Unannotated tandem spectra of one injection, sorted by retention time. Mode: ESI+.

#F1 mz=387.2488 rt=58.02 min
369.2382 (100), 369.0800 (9), 355.2229 (32), 337.2121 (34)

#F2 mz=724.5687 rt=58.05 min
715.9259 (5), 715.4275 (16), 707.4487 (10), 706.6830 (5), 701.9333 (21), 701.4319 (55), 696.1291 (6), 679.4147 (52), 679.1224 (17), 661.1097 (6), 651.9088 (11), 651.4037 (26), 650.9047 (38), 616.1747 (61), 524.1191 (100), 523.1159 (51), 506.1103 (14), 353.2156 (5)

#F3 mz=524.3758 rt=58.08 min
507.1107 (8), 506.1071 (100), 497.0879 (16), 496.0860 (63), 488.0971 (8), 479.3198 (9), 479.0711 (37), 478.0755 (31), 453.0799 (16), 449.3109 (11), 431.0596 (51), 430.0565 (11), 413.0491 (57), 412.0444 (17), 333.1439 (12), 285.2211 (17), 240.1634 (9), 201.1024 (19)

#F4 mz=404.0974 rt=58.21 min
395.2779 (7), 387.2535 (6), 386.0838 (98), 385.2607 (6), 385.0819 (78), 372.2469 (27), 371.2444 (100), 370.2415 (11), 369.2405 (12), 359.0585 (5), 341.1954 (5), 340.2204 (4), 339.2178 (11), 279.1737 (7)

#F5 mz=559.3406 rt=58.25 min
514.2831 (36), 496.2726 (23), 478.2618 (100), 460.2516 (58), 434.3267 (16), 335.2369 (11)

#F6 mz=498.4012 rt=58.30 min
489.3454 (7), 488.8452 (10), 481.1015 (8), 480.1274 (6), 480.0703 (6), 476.2760 (10), 454.3096 (6), 453.3456 (100), 452.9918 (5)

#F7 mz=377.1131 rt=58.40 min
377.1132 (69), 349.0818 (100), 331.0713 (18), 321.0506 (11)

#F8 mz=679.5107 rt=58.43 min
679.5158 (100), 663.5135 (1), 662.5099 (10), 661.5065 (22), 644.4998 (1), 643.4961 (3), 569.4792 (1), 563.4037 (1), 562.3999 (3), 453.3667 (1), 453.3464 (2), 452.3631 (6), 436.3202 (3), 435.3364 (8), 337.2149 (1), 336.2307 (4), 326.2826 (2), 209.1664 (1)

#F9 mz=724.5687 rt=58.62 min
715.9255 (7), 715.4255 (7), 683.3239 (5), 679.4144 (26), 679.1208 (20), 678.4985 (6), 661.1137 (10), 651.9080 (9), 651.4057 (22), 650.9052 (25), 616.1748 (23), 525.1514 (5), 524.1197 (100), 523.1158 (52), 506.1089 (22), 505.1049 (9)

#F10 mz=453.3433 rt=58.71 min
453.3464 (89), 436.3394 (29), 435.3361 (100), 336.2305 (18), 226.1929 (9), 210.1503 (6), 209.1663 (18)

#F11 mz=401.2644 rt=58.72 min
384.2576 (5), 370.2417 (100), 369.2385 (31), 338.2156 (19), 337.2120 (6)

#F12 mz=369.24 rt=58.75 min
369.2383 (11), 351.0691 (12), 337.2119 (100), 242.1752 (8), 228.1594 (7), 227.1755 (6), 210.1489 (20)

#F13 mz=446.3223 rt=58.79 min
438.3207 (7), 437.8232 (29), 431.0863 (11), 430.0709 (13), 430.0612 (12), 429.2860 (43), 429.2234 (29), 429.1105 (10), 429.0719 (100), 429.0036 (9), 412.0449 (12), 401.0788 (8), 366.2715 (7), 366.1944 (6), 291.1909 (10), 273.1809 (7), 265.1688 (6), 117.9948 (11)

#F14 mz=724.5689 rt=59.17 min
716.4288 (6), 707.4691 (98), 707.0921 (8), 689.4589 (19), 681.4908 (19), 680.4132 (10), 671.4497 (7), 662.1186 (6), 644.0815 (5), 617.1744 (100), 616.1708 (21), 608.4004 (15), 580.4026 (5), 525.1215 (34), 524.1172 (28), 507.1082 (7), 337.2117 (6), 223.9573 (5)

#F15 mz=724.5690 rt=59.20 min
714.9603 (19), 706.4600 (5), 683.4261 (9), 680.4857 (5), 679.4165 (22), 679.1274 (7), 661.1153 (8), 650.9081 (8), 617.1724 (4), 616.1747 (100), 524.1202 (90), 523.1160 (40), 506.1091 (17), 505.1053 (9)

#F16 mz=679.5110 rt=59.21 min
679.5159 (100), 663.5138 (1), 662.5101 (11), 661.5066 (23), 644.4999 (2), 643.4963 (3), 569.4793 (2), 563.4040 (1), 562.3998 (4), 453.3672 (2), 453.3464 (2), 452.3632 (7), 436.3204 (4), 435.3365 (11), 337.2149 (1), 336.2308 (5), 326.2827 (3), 209.1665 (2)

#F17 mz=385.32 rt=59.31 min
368.0763 (100), 367.2244 (12), 367.0922 (18), 364.3498 (4), 357.0587 (13), 353.2067 (19), 313.0976 (9), 307.9944 (4), 297.2391 (4), 262.2059 (5), 240.1597 (6), 234.1782 (4), 210.0780 (7), 184.1707 (4), 175.0027 (39), 164.8365 (5), 156.8082 (4), 117.9947 (5)

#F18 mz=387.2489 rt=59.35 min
369.2383 (100), 355.2229 (34), 337.2121 (32)

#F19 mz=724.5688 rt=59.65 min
707.4687 (71), 707.0995 (7), 689.4604 (9), 681.4913 (15), 680.4178 (16), 680.1270 (9), 662.1089 (9), 651.8974 (7), 644.0837 (15), 617.1760 (30), 608.3987 (10), 525.1201 (100), 524.1171 (54), 523.1105 (11), 507.1087 (17), 506.1064 (8), 453.3412 (8), 244.9048 (6)

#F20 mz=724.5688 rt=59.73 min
706.2051 (8), 679.4146 (22), 679.1237 (8), 661.1097 (5), 650.9052 (7), 631.1581 (6), 616.1752 (18), 524.1198 (100), 523.1165 (42), 506.1092 (21), 505.1054 (8)

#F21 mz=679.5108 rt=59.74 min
679.5161 (100), 663.5139 (2), 662.5101 (13), 661.5067 (31), 644.4999 (1), 643.4963 (3), 569.4794 (2), 562.4000 (4), 453.3660 (1), 453.3465 (2), 452.3633 (7), 436.3205 (4), 435.3365 (11), 337.2150 (1), 336.2309 (4), 326.2827 (3), 209.1665 (2)

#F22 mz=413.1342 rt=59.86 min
405.2855 (18), 404.7844 (100), 404.2824 (65), 397.2702 (10), 396.2798 (5), 396.1273 (77), 396.0689 (45), 395.7790 (19), 395.0663 (80), 386.0686 (7), 378.1167 (10), 369.0789 (7), 341.2511 (6), 341.1801 (6), 340.7500 (6), 337.2114 (5), 306.0763 (13), 175.0031 (5)

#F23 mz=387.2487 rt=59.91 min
369.2382 (100), 355.2229 (31), 337.2121 (33)

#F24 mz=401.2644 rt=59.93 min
383.2538 (100), 369.2384 (16), 355.2227 (39), 337.2120 (49), 227.1754 (4)

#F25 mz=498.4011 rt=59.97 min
481.1050 (7), 480.1295 (100), 480.0710 (12), 476.3459 (6), 453.3458 (44), 449.1674 (4), 405.0826 (11), 361.1770 (4), 202.1068 (5), 201.1034 (5)

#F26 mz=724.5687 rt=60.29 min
715.4531 (16), 701.9362 (16), 701.4340 (25), 693.4334 (10), 692.9217 (9), 679.4114 (19), 671.4222 (7), 651.4036 (5), 650.9053 (4), 616.1719 (100), 524.1173 (54), 523.1140 (20), 506.1056 (11), 505.1029 (5), 441.2706 (4), 353.2165 (5), 309.1915 (7)

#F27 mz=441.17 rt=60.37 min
424.3170 (38), 423.3331 (25), 423.1160 (15), 423.0613 (9), 422.3021 (9), 422.1136 (82), 413.8621 (8), 413.0770 (100), 412.0932 (96), 396.1275 (26), 395.0669 (14), 394.0826 (11), 380.2791 (6), 354.2393 (10), 341.2434 (14), 302.1964 (9), 258.1700 (10), 202.0499 (21)

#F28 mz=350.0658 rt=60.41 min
350.0659 (54), 322.0345 (100), 304.0240 (15)

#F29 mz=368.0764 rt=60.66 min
351.0694 (100), 350.0661 (79), 337.2123 (20)

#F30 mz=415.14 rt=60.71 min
405.7856 (18), 398.0793 (4), 397.2683 (7), 397.1304 (23), 397.0717 (76), 396.0697 (100), 387.0989 (6), 383.2187 (13), 306.0764 (39), 273.1811 (18), 256.1542 (8), 175.0027 (8)

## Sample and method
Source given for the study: environmental samples
Mass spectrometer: LTQ Orbitrap Velos Pro
Study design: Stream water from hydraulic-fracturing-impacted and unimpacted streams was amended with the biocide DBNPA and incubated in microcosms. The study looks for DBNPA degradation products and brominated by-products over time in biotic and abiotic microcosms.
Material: stream water
Microcosm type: abiotic
Health: hydraulic fracturing impacted
Setting: Alex Branch stream
Treatment: DBNPA biocide
Time: day 14
Study: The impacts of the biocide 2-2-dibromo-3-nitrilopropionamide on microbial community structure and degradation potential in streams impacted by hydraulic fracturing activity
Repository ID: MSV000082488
